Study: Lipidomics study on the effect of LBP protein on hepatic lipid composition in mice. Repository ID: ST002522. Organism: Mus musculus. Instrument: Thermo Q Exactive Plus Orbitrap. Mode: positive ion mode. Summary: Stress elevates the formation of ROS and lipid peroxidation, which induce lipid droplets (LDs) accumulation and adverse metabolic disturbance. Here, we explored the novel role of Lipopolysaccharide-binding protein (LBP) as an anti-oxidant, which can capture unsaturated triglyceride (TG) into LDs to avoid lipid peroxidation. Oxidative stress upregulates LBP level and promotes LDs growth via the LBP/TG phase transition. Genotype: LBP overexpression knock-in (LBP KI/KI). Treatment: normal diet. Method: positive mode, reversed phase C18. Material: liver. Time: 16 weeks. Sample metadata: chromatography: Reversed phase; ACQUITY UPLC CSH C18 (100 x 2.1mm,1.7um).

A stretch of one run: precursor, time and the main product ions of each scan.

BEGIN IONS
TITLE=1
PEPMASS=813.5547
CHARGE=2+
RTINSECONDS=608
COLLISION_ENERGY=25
80.8186 1
86.0974 13
93.8354 1
125.0007 3
126.4400 1
146.9823 18
184.0742 100
184.6117 1
185.0776 29
186.0784 16
268.0288 2
283.2463 2
301.5534 4
341.3072 3
342.3101 2
478.3311 13
504.3474 15
562.2817 3
577.5232 14
588.2972 7
599.5030 24
627.5339 2
628.5385 14
675.2202 2
723.4972 22
724.4989 2
739.4573 4
782.5699 34
783.5684 2
798.5330 16
844.5415 45
992.9467 2
1007.1883 2
END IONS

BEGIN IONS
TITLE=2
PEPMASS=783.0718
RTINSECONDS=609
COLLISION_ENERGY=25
81.0708 2
83.0865 2
86.0973 27
86.9497 2
95.0864 3
97.1020 1
109.1020 2
123.1177 1
135.1175 1
146.9823 100
149.8690 1
184.0741 5
239.2377 2
265.2538 2
441.2393 2
467.2553 5
478.3319 1
504.3467 1
526.3283 1
577.5211 37
578.5244 1
599.5032 90
600.5070 3
723.4959 61
724.4992 2
END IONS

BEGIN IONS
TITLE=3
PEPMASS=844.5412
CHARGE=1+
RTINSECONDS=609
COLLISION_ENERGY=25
81.0711 2
83.0866 2
86.0973 21
95.0862 2
104.1075 3
109.1026 2
146.9819 9
184.0747 5
239.2394 2
265.2545 3
268.0267 9
286.0388 7
301.0013 3
419.2545 3
445.2726 3
478.2530 2
478.3313 45
503.2066 2
504.3466 53
504.4313 2
518.2932 3
529.2271 7
562.2853 12
577.5216 32
588.3002 37
599.5046 4
600.5051 3
601.5130 2
723.5002 3
725.5101 3
739.4591 17
782.5742 4
783.5748 3
784.5696 5
798.5350 60
844.5401 100
END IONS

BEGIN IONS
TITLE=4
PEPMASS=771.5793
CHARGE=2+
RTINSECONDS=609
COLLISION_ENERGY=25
86.0974 9
86.9495 1
125.0007 2
146.9825 16
184.0742 100
185.0777 3
478.3322 6
504.3467 15
505.3511 2
577.5209 7
578.5232 2
599.5045 19
600.5073 4
723.4967 16
724.4998 5
760.5887 15
761.5916 5
782.5694 29
783.5734 9
1038.7905 2
1039.7915 1
END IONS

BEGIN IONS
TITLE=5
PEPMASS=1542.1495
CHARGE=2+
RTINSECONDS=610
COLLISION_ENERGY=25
80.3860 1
86.0974 9
86.9495 3
146.9825 15
184.0744 2
195.6325 1
198.0898 3
577.5216 7
599.5037 31
723.4968 38
774.6047 3
782.5698 100
1542.1515 17
END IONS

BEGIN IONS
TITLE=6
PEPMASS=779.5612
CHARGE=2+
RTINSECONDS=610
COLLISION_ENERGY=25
86.0973 19
86.6160 2
88.7243 2
95.0866 2
110.9394 3
157.8289 3
172.0851 3
185.7389 2
260.7297 2
284.0121 2
301.5487 13
363.1841 6
445.2740 6
478.2625 4
478.3317 82
491.3070 9
504.2788 4
504.3471 100
504.9686 3
510.3141 5
523.3236 8
577.5225 36
638.4319 8
638.5600 7
640.2695 4
651.4403 34
666.2861 8
739.4590 13
753.2413 3
772.5095 3
779.5626 83
798.5353 36
824.5522 10
922.5341 17
1054.7775 29
1080.7874 16
END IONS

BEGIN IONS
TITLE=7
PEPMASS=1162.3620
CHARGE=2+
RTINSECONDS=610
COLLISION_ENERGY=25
80.3861 1
86.0974 11
86.9495 3
146.9825 29
195.6324 1
198.0899 2
467.2558 2
577.5217 12
578.5245 2
599.5037 42
600.5068 7
723.4968 43
724.5002 9
774.6018 2
782.5700 100
783.5738 20
1162.3666 1
1542.1539 5
1543.1519 3
END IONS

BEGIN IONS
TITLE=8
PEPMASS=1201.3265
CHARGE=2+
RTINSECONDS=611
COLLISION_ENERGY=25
86.0974 30
86.9496 3
104.1080 8
146.9825 48
184.0742 42
198.0896 8
478.3302 16
504.3473 40
505.3506 6
577.5218 26
578.5220 5
599.5046 45
600.5071 11
602.2361 5
649.5161 5
723.4971 47
724.4979 10
760.5862 4
773.5082 4
782.5706 100
783.5739 25
784.5783 4
808.5905 6
813.5096 4
814.5043 8
832.5771 6
858.4804 4
859.5051 5
860.5024 9
864.0898 5
864.5997 6
912.0898 4
912.5902 5
1618.0630 4
1619.0814 11
1620.0800 17
END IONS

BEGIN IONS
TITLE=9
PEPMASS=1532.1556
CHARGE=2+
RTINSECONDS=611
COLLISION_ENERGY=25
86.0974 35
104.1080 7
146.9826 9
184.0743 66
198.0899 55
445.2739 5
478.3316 38
479.3352 6
504.3470 100
505.3511 13
577.5221 20
578.5242 4
599.5048 10
723.4970 12
724.4995 4
760.5890 18
761.5900 7
771.5695 5
774.6036 15
782.5657 46
783.5726 15
808.5678 5
895.1127 4
1010.2254 4
1010.7408 4
1023.2434 14
1023.7474 13
1024.2423 5
1038.7957 10
1039.8024 5
1064.8136 5
1151.3749 30
1151.8649 41
1152.3470 18
1520.1716 4
1532.1387 25
END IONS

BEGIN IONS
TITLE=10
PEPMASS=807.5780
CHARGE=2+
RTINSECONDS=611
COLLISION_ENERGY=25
85.9439 2
86.0974 30
86.9502 3
92.5073 3
146.9825 76
164.9931 2
184.0743 77
185.0778 7
301.5324 5
301.5713 3
341.3074 4
443.2546 4
467.2572 2
478.3318 3
479.3338 2
487.2259 3
489.2404 3
504.3489 7
505.3462 3
506.3600 3
526.3334 4
577.5220 22
599.5042 60
627.5337 7
649.5197 100
652.5406 6
723.4965 55
773.5123 55
773.6724 3
782.4024 2
782.5708 98
783.5667 2
784.5727 2
807.5739 13
832.5859 84
1083.8175 2
END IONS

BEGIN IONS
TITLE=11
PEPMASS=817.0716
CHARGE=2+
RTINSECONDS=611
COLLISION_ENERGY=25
75.0567 4
86.0975 13
120.9669 17
146.9826 15
164.0092 31
165.0126 4
166.0137 4
184.0737 16
185.0781 3
186.0797 3
301.5259 5
301.5675 4
445.2663 4
478.3318 13
504.3471 36
505.3479 3
511.2400 5
526.3297 9
577.5201 12
599.5038 16
600.5042 5
631.5638 3
633.5386 3
653.5441 18
673.5170 10
674.5265 13
675.5273 100
693.5383 5
723.4961 18
724.4993 4
757.5159 4
772.4981 3
773.5047 49
782.5714 38
783.5739 12
813.4967 3
END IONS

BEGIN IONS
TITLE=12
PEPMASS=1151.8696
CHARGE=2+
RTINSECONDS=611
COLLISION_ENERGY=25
86.0976 12
86.9504 2
100.6885 1
104.1084 2
125.0017 1
146.9822 15
184.0743 100
185.0771 2
198.0904 4
336.0635 1
337.8014 1
408.0842 1
416.0690 1
467.2617 1
478.3295 5
504.3459 14
577.5220 6
578.5235 2
599.5051 20
600.5056 5
723.4962 20
724.4946 4
760.5880 26
761.5931 6
771.5682 2
782.5698 52
783.5762 13
992.2558 2
1023.2351 3
1023.7393 3
1151.8591 10
1485.3539 2
1520.1530 3
1521.1663 2
1542.1368 3
1860.3854 1
END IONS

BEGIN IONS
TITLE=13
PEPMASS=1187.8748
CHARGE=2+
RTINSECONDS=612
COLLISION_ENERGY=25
80.3861 1
86.0974 17
86.9496 3
92.5068 1
146.9825 37
184.0745 3
195.6332 1
198.0907 3
301.5402 1
341.3079 1
467.2557 1
478.3340 1
504.3468 2
526.3347 1
577.5219 14
578.5253 3
599.5041 42
600.5067 8
627.5372 3
649.5198 32
650.5243 7
723.4970 43
724.5010 8
773.5121 22
774.4984 4
782.5704 100
783.5739 22
784.5726 1
832.5863 44
833.5890 10
1187.8790 1
1542.1445 3
1543.1305 1
1592.1680 5
1593.1583 3
END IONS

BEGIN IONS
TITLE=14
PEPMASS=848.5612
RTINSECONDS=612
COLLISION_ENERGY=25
81.0709 1
86.0974 34
95.0865 1
109.1020 1
146.9825 6
162.9565 63
168.0495 1
184.0743 45
185.0780 2
341.3084 3
384.1722 1
478.3327 2
504.3472 5
505.3523 1
506.3651 1
548.3341 1
549.4900 3
575.5016 3
577.5198 4
592.2919 1
599.5058 4
600.5083 2
627.5393 4
650.5234 1
665.4935 16
723.5009 3
724.4933 2
782.5627 3
783.5683 4
789.4863 100
789.6188 1
789.7263 1
802.5462 2
844.5382 2
845.5473 1
848.5584 59
END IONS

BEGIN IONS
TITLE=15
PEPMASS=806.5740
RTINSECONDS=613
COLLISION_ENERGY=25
86.0974 8
104.1077 2
125.0007 3
146.9827 4
184.0742 100
443.2552 2
478.3296 2
479.3326 1
487.2224 3
504.3438 5
505.3498 1
506.3614 2
526.3334 2
577.5215 2
599.5050 1
623.5027 3
651.5392 4
747.4979 2
806.5737 8
END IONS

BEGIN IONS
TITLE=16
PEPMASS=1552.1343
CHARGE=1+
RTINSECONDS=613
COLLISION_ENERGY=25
86.0974 3
125.0007 1
146.9825 1
184.0743 100
760.5884 32
782.5649 1
END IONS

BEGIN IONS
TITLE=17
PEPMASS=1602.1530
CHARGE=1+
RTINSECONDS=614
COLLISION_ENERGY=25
86.0975 5
125.0008 2
146.9824 5
184.0743 100
599.5068 2
625.5184 1
626.5252 1
649.5199 2
650.5272 1
723.4945 1
749.5145 1
750.5223 1
773.5046 1
782.5720 3
783.5735 2
808.5842 3
809.5910 3
810.6046 27
832.5856 2
833.5875 1
END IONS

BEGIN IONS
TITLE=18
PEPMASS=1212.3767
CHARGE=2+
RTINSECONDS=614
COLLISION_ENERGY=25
85.9436 2
86.0974 22
86.9500 2
92.5069 4
146.9825 36
184.0743 6
198.0902 3
208.1380 1
301.5275 2
301.5643 2
341.3081 3
467.2575 1
489.2400 1
504.3458 2
506.3635 1
526.3328 2
577.5222 7
578.5275 1
599.5045 24
600.5082 5
627.5362 6
649.5199 71
650.5226 15
723.4966 24
724.4991 6
773.5133 49
774.5126 10
782.4017 1
782.5706 58
782.7371 1
783.5740 13
832.5867 100
833.5895 25
1592.1577 5
1593.1572 3
1642.1516 2
END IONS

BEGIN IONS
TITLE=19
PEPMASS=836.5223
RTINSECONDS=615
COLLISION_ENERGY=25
86.0974 5
125.0006 3
184.0742 100
836.5137 5
END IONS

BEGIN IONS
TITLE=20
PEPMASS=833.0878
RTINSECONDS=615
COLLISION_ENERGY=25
85.9433 2
86.0974 16
95.0864 1
146.9825 33
203.1803 1
341.3063 7
469.2704 1
489.2403 4
627.5382 9
649.4208 1
649.5191 100
650.5228 2
773.5123 44
END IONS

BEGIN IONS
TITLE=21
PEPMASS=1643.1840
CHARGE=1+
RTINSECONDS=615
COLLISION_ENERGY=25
85.9425 1
86.0974 20
92.5060 2
92.5135 1
146.9825 24
162.3713 1
184.0742 4
198.0896 5
208.1355 1
341.3064 4
469.2675 1
489.2418 3
627.5378 8
628.5428 2
649.5199 97
650.5245 17
773.5128 59
774.5171 11
782.5710 1
824.6190 3
832.5865 100
833.5895 21
1643.1913 1
END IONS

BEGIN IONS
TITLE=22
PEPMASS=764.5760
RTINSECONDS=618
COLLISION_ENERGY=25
85.1024 1
95.0861 2
102.1287 100
105.0705 1
110.9236 1
120.9658 1
130.8431 1
156.9258 1
164.0086 2
184.0743 14
185.0773 6
186.0780 6
313.2770 1
579.5322 4
623.5056 15
764.5761 2
END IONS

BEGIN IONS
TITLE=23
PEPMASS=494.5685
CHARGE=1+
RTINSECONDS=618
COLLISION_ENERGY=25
494.3994 1
494.4330 1
494.5681 100
494.7040 1
494.7393 1
END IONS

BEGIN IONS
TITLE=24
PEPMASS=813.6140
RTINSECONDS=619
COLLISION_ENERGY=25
86.0972 5
120.9665 3
125.0007 3
184.0743 100
185.0778 24
186.0787 15
187.0827 1
207.9991 27
209.0022 2
341.3058 1
342.3093 1
606.5567 5
628.5403 7
END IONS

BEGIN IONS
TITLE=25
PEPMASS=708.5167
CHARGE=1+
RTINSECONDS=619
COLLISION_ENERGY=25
94.9706 2
99.9052 3
110.9265 4
117.0266 3
363.2914 5
439.2042 6
495.2679 79
551.2385 5
551.3308 99
556.2306 3
607.3940 100
663.4586 66
END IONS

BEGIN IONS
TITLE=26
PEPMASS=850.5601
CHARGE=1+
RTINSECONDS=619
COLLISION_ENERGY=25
81.0707 3
86.0973 16
95.0863 3
109.1018 3
110.9312 2
146.9824 37
162.9570 3
184.0739 16
187.8380 2
213.7487 2
244.7941 2
355.0716 2
497.1956 2
504.3460 3
526.3218 2
550.4909 4
551.5066 14
566.2194 20
568.2314 7
576.5041 8
577.5216 42
578.5203 5
599.5029 54
684.1651 3
723.4963 49
763.4628 11
782.5703 100
791.4839 7
END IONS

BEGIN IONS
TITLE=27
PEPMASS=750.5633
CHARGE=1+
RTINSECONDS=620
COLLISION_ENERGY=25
81.0710 1
88.1131 100
95.0868 1
184.0748 3
227.1214 2
289.1055 1
359.2601 5
364.2619 2
387.2907 7
392.2950 2
750.5607 1
END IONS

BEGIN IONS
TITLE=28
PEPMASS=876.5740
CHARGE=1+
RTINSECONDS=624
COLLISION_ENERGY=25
81.0708 1
86.0974 13
146.9824 38
202.1365 1
465.2392 3
502.3316 3
506.3603 2
576.5098 1
577.5224 4
602.5280 1
603.5377 20
625.5193 67
749.5123 52
808.5854 100
END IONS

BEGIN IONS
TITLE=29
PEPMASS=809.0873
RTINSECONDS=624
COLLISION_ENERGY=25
81.0708 2
86.0973 27
95.0864 3
97.1020 1
109.1020 2
123.1176 1
146.9823 89
184.0742 1
263.2377 1
465.2391 5
469.2701 1
506.3637 1
524.3123 1
603.5367 29
625.5186 100
626.5217 3
749.5113 60
750.5135 2
END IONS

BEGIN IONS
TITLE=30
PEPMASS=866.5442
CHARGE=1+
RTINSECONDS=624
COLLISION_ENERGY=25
77.0340 1
86.0973 14
95.0864 1
109.1022 1
146.9824 33
184.0749 3
202.1387 1
465.2390 2
502.3298 4
503.3295 1
506.3626 3
582.1841 1
603.5381 15
604.5419 1
625.4028 2
625.5199 57
626.5202 3
638.2449 2
681.5814 4
749.5127 45
750.5110 3
808.5858 100
808.7377 1
809.5828 4
816.5510 1
866.5396 3
END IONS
